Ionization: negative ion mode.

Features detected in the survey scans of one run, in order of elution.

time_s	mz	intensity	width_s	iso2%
602	355.025	3.6e4	10	-
603	343.021	5.8e4	9	-
604	376.042	3.8e5	46	-
604	175.089	2.3e5	4	-
604	143.108	1.8e5	72	-
604	191.011	1.4e5	15	-
604	123.902	1.1e5	21	-
604	495.080	1.0e5	16	-
604	382.081	9.9e4	7	-
604	256.237	7.5e4	20	-
604	527.106	6.5e4	12	-
604	287.041	4.5e4	7	-
604	493.065	4.2e4	6	-
604	388.071	4.1e4	4	-
604	146.983	4.0e4	7	-
604	388.034	3.7e4	12	-
604	366.865	3.6e4	4	-
605	267.073	1.4e5	12	-
605	453.016	4.5e4	32	-
605	369.057	4.1e5	54	-
605	121.030	3.7e5	84	-
605	78.959	1.7e5	9	-
605	175.012	1.4e5	18	-
605	80.965	1.1e5	75	-
605	191.029	1.1e5	6	-
605	137.025	1.0e5	72	-
605	249.062	8.7e4	16	-
605	346.057	7.0e4	13	-
605	102.028	6.9e4	56	-
605	378.058	6.3e4	18	-
605	374.087	5.8e4	27	-
605	345.045	5.7e4	18	-
605	159.030	5.6e4	9	-
605	153.020	4.8e4	10	-
605	244.986	4.3e4	15	-
605	405.049	4.3e4	12	-
605	410.060	4.2e4	6	-
605	175.967	3.9e4	6	-
605	321.028	3.6e4	10	-
605	385.037	3.6e4	7	-
605	239.141	3.6e4	4	-
607	259.023	8.2e4	10	-
607	143.035	8.1e4	63	-
607	624.041	5.1e4	13	-
607	149.025	4.8e4	6	-
607	640.036	3.8e4	4	-
608	407.045	8.8e4	25	-
608	377.054	4.4e5	23	-
608	376.057	1.1e5	15	-
608	185.009	6.9e4	9	-
608	397.070	6.1e4	9	-
608	126.020	5.3e4	6	-
610	191.028	1.2e5	6	-
610	327.034	1.1e5	45	-
610	177.041	9.3e4	34	-
610	188.020	5.5e4	6	-
610	201.041	4.8e4	12	-
610	140.036	4.6e4	6	-
610	395.054	4.5e4	19	-
610	295.068	4.1e4	13	-
610	626.035	3.6e4	10	-
611	248.078	6.9e4	9	-
611	454.572	3.6e4	13	-
611	387.068	2.5e5	59	-
611	129.056	1.3e5	84	-
611	199.171	1.3e5	71	-
611	191.012	1.3e5	21	-
611	147.036	6.8e4	19	-
611	175.044	6.6e4	6	-
611	319.032	4.9e4	16	-
611	82.030	4.5e4	30	-
611	101.036	4.5e4	16	-
611	205.036	4.5e4	9	-
611	324.027	4.3e4	12	-
613	174.965	3.1e5	9	-
613	175.035	1.7e5	6	-
613	175.090	7.4e4	9	-
613	185.119	5.1e4	39	-
613	127.040	4.4e4	41	-
613	314.042	3.9e4	13	-
614	130.999	1.7e5	33	-
614	377.018	1.3e5	19	-
614	123.902	1.2e5	47	-
614	275.041	9.2e4	12	-
614	190.951	7.7e4	15	-
614	346.047	7.6e4	7	-
614	330.052	6.9e4	6	-
614	344.980	5.3e4	38	-
614	179.020	5.0e4	13	-
614	152.036	4.9e4	15	-
614	160.026	4.6e4	18	-
614	86.033	4.3e4	12	-
614	220.179	4.3e4	5	-
614	359.063	3.8e4	4	-
614	291.036	3.6e4	6	-
616	407.028	4.6e5	30	-
616	83.014	4.5e5	7	-
616	390.037	4.0e5	48	-
616	218.031	3.5e5	50	-
616	331.049	2.6e5	10	-
616	379.033	9.8e4	33	-
616	112.999	9.4e4	57	-
616	471.026	8.7e4	22	-
616	78.959	8.4e4	10	-
616	166.044	7.8e4	31	-
616	805.092	7.6e4	16	-
616	529.086	4.0e4	6	-
617	364.058	6.6e4	9	-
617	397.044	5.9e4	22	-
617	291.053	5.9e4	10	-
617	394.033	4.1e4	18	-
617	353.054	4.4e5	16	-
617	365.054	3.2e5	10	-
617	302.534	2.9e5	13	-
617	424.043	1.9e5	21	-
617	395.029	1.8e5	16	-
617	441.070	1.3e5	52	-
617	217.016	1.2e5	16	-
617	381.048	1.1e5	27	-
617	203.031	9.7e4	14	-
617	443.015	9.5e4	13	-
617	258.039	6.2e4	12	-
617	123.057	4.5e4	29	-
617	362.042	4.5e4	6	-
617	376.022	4.4e4	16	-
617	336.047	4.3e4	12	-
617	444.974	4.3e4	21	-
617	154.088	4.3e4	26	-
617	156.031	4.1e4	33	-
617	103.040	3.6e4	7	-
618	303.033	2.7e5	13	-
618	501.121	4.6e4	14	-
618	440.074	4.2e4	29	-
619	147.025	1.1e5	9	-
619	157.087	9.1e4	62	-
619	411.049	9.0e4	17	-
619	615.139	7.7e4	12	-
619	147.077	7.6e4	15	-
619	614.141	6.6e4	11	-
619	613.144	5.7e4	14	-
619	804.094	4.8e4	10	-
619	251.018	4.2e4	15	-
619	128.008	3.7e4	12	-
619	385.089	3.6e4	14	-
620	384.051	1.9e5	15	-
620	755.082	1.7e5	14	-
620	629.057	8.8e4	15	-
620	628.060	8.7e4	11	-
620	100.041	8.6e4	84	-
620	290.100	6.4e4	19	-
620	122.025	6.1e4	57	-
620	144.067	6.0e4	59	-
620	509.109	5.0e4	7	-
620	139.004	4.8e4	9	-
620	301.019	3.8e4	12	-
622	410.047	3.5e5	15	-
622	425.004	8.9e4	16	-
622	249.026	6.8e4	18	-
622	300.037	6.5e4	24	-
622	757.076	5.1e4	9	-
622	406.045	4.6e4	42	-
622	121.041	4.4e4	18	-
622	141.031	3.7e4	11	-
623	279.054	8.1e4	4	-
623	426.071	4.7e4	30	-
623	354.058	4.2e4	17	-
623	71.014	4.6e5	20	-
623	83.014	4.5e5	24	-
623	441.051	1.8e5	17	-
623	174.964	1.7e5	8	-
623	211.035	1.4e5	28	-
623	343.029	1.3e5	18	-
623	131.024	8.8e4	36	-
623	361.040	7.8e4	24	-
623	281.028	7.2e4	18	-
623	146.983	6.8e4	18	-
623	101.036	5.6e4	24	-
623	377.034	4.9e4	9	-
623	208.047	4.8e4	13	-
623	140.036	4.4e4	11	-
623	366.868	3.6e4	18	-
624	231.051	1.3e5	14	-
625	341.074	3.2e5	33	-
625	193.024	2.9e5	58	-
625	152.981	1.5e5	27	-
625	191.012	1.4e5	23	-
625	420.072	1.4e5	16	-
625	292.087	8.2e4	12	-
625	190.950	8.1e4	15	-
625	483.111	4.9e4	12	-
625	313.005	4.7e4	30	-
625	128.981	4.4e4	25	-
625	273.073	4.2e4	11	-
625	162.013	4.1e4	9	-
625	169.099	3.6e4	17	-
625	127.015	3.6e4	12	-
626	423.040	2.6e5	18	-
626	91.022	1.7e5	80	-
626	405.030	1.4e5	27	-
626	129.015	5.3e4	15	-
626	372.972	3.9e4	30	-
626	213.186	3.6e4	18	-
627	294.994	7.9e4	28	-
628	169.088	4.6e4	8	-
629	175.017	2.7e5	18	-
629	406.032	1.3e5	26	-
629	101.061	6.2e4	68	-
629	455.086	4.8e4	14	-
629	399.044	4.0e4	12	-
629	439.035	3.9e4	17	-
629	191.032	3.6e4	6	-
630	390.982	5.1e4	24	-
631	421.025	9.0e4	15	-
631	318.047	6.9e4	23	-
631	109.041	4.9e4	62	-
631	417.053	4.0e4	11	-
631	127.052	4.0e4	21	-
631	140.012	3.8e4	9	-
632	507.080	7.5e4	15	-
632	175.031	1.6e5	11	-
632	164.028	1.1e5	15	-
632	231.028	4.7e4	7	-
632	201.041	4.2e4	17	-
632	443.006	4.1e4	12	-
632	489.994	4.0e4	14	-
632	127.077	3.6e4	6	-
634	415.037	3.6e4	8	-
635	175.032	2.1e5	21	-
635	279.053	1.3e5	4	-
635	193.036	4.9e4	21	-
635	459.001	4.8e4	14	-
637	135.945	1.0e5	65	-
637	437.020	9.0e4	14	-
637	371.048	7.2e4	30	-
637	180.990	4.2e4	35	-
637	104.036	3.9e4	24	-
638	380.048	8.8e4	20	-
638	398.059	5.7e4	31	-
638	866.131	4.3e4	11	-
638	382.551	4.3e4	15	-
638	137.941	4.0e4	39	-
640	261.110	1.9e5	11	-
640	185.010	3.8e5	39	-
640	337.042	1.7e5	18	-
640	185.021	1.2e5	18	-
640	179.020	4.9e4	24	-
640	317.016	4.4e4	10	-
640	229.012	4.4e4	15	-
640	241.031	4.2e4	15	-
640	155.994	3.9e4	15	-
640	150.020	3.8e4	9	-
640	350.074	3.7e4	8	-
640	179.119	3.6e4	6	-
640	87.020	3.6e4	9	-
641	323.063	3.1e5	29	-
641	103.004	2.6e5	76	-
641	175.019	2.3e5	11	-
641	212.021	1.8e5	21	-
641	174.963	1.7e5	9	-
641	330.047	1.1e5	32	-
641	221.061	7.1e4	12	-
641	390.049	5.8e4	16	-
641	162.013	4.7e4	18	-
641	372.039	4.6e4	12	-
641	139.004	4.3e4	29	-
641	102.056	4.2e4	30	-
641	185.155	4.0e4	17	-
641	169.099	3.8e4	6	-
641	432.559	3.6e4	5	-
643	333.060	3.5e5	12	-
643	172.026	2.8e5	11	-
643	175.018	2.6e5	17	-
643	395.065	2.0e5	14	-
643	363.075	1.7e5	12	-
643	379.069	1.5e5	22	-
643	88.988	1.4e5	21	-
643	141.020	1.0e5	23	-
643	179.048	9.6e4	8	-
643	172.959	8.5e4	35	-
643	397.080	7.2e4	12	-
643	178.992	5.1e4	6	-
643	205.053	4.5e4	12	-
643	409.100	4.4e4	17	-
644	283.030	1.1e5	14	-
644	362.078	4.1e4	11	-
644	201.038	2.6e5	14	-
644	359.120	1.6e5	11	-
644	348.058	9.1e4	10	-
644	367.106	7.9e4	10	-
644	133.008	7.3e4	6	-
644	394.068	5.7e4	12	-
644	235.046	5.0e4	17	-
644	219.036	5.0e4	9	-
644	217.036	4.6e4	14	-
644	182.994	4.6e4	21	-
644	356.977	4.2e4	18	-
644	234.992	4.2e4	8	-
644	357.028	4.0e4	12	-
644	329.016	3.8e4	15	-
644	97.030	3.7e4	17	-
644	175.007	3.6e4	12	-
646	373.040	2.0e5	3	-
646	318.053	1.8e5	3	-
646	358.048	1.8e5	8	-
646	332.063	9.1e4	3	-
646	311.063	7.9e4	15	-
646	347.044	5.6e4	19	-
646	302.053	5.1e4	7	-
646	304.068	4.6e4	5	-
646	323.080	3.9e4	9	-
646	259.023	8.6e4	15	-
646	222.062	6.1e4	15	-
646	215.033	6.0e4	12	-
646	160.026	4.7e4	30	-
646	140.036	4.7e4	32	-
646	204.015	3.8e4	8	-
647	239.078	1.6e5	14	-
647	365.054	3.3e5	8	-
647	125.025	1.4e5	18	-
647	407.009	1.0e5	11	-
647	179.049	9.5e4	9	-
647	265.020	6.6e4	17	-
647	263.040	6.5e4	9	-
647	236.042	6.3e4	9	-
647	112.004	6.2e4	14	-
647	142.015	6.1e4	29	-
647	178.994	5.6e4	8	-
647	369.032	5.5e4	12	-
647	289.038	4.9e4	8	-
647	481.980	4.6e4	17	-
647	375.020	4.4e4	13	-
647	121.041	4.3e4	32	-
647	124.041	3.6e4	11	-
649	377.018	2.8e5	15	-
649	382.064	2.5e5	9	-
649	376.022	7.7e4	13	-
649	280.978	4.7e4	13	-
649	71.014	4.6e5	15	-
649	316.037	4.5e5	9	-
649	360.027	4.1e5	12	-
649	321.064	3.2e5	8	-
649	76.970	2.5e5	99	-
649	133.009	2.2e5	12	-
649	198.986	1.7e5	14	-
649	334.059	1.5e5	13	-
649	236.988	1.5e5	11	-
649	353.037	1.4e5	13	-
649	96.978	1.2e5	77	-
649	201.005	1.1e5	18	-
649	174.005	9.8e4	12	-
649	320.031	8.6e4	12	-
649	365.018	7.8e4	13	-
649	320.068	7.7e4	7	-
649	364.058	7.6e4	9	-
649	293.052	5.6e4	16	-
649	331.031	5.6e4	16	-
649	299.016	5.6e4	9	-
649	126.020	5.4e4	44	-
649	123.057	5.4e4	21	-
649	348.039	5.3e4	9	-
649	553.085	5.1e4	12	-
649	463.074	4.7e4	12	-
649	337.083	4.6e4	6	-
649	392.028	4.6e4	8	-
649	350.054	3.8e4	11	-
649	168.031	3.6e4	9	-
649	391.014	3.6e4	9	-
649	364.022	3.6e4	4	-
650	276.041	6.0e4	8	-
650	333.028	2.7e5	10	-
650	318.016	2.5e5	9	-
650	206.031	2.4e5	15	-
650	248.974	2.2e5	59	-
650	274.026	1.7e5	8	61
650	332.032	9.3e4	6	-
650	480.983	7.9e4	20	-
650	376.999	7.8e4	9	-
650	159.030	6.1e4	20	-
650	294.984	6.0e4	10	-
650	235.992	5.6e4	6	-
650	179.120	4.8e4	8	-
650	296.964	3.6e4	9	-
652	314.966	4.9e4	11	-
652	78.959	1.1e5	8	-
652	188.020	7.7e4	35	-
652	158.010	6.5e4	27	-
652	137.028	5.7e4	11	-
652	378.021	4.8e4	13	-
652	398.980	4.7e4	8	-
652	307.031	4.5e4	9	-
652	220.179	4.4e4	14	-
654	321.028	2.9e5	14	-
654	277.038	2.9e5	9	-
654	133.019	2.4e5	6	-
654	308.993	1.2e5	8	-
654	465.089	9.5e4	12	18
654	229.036	8.7e4	16	-
654	305.033	7.6e4	12	-
654	374.018	7.2e4	10	-
654	428.991	5.6e4	15	-
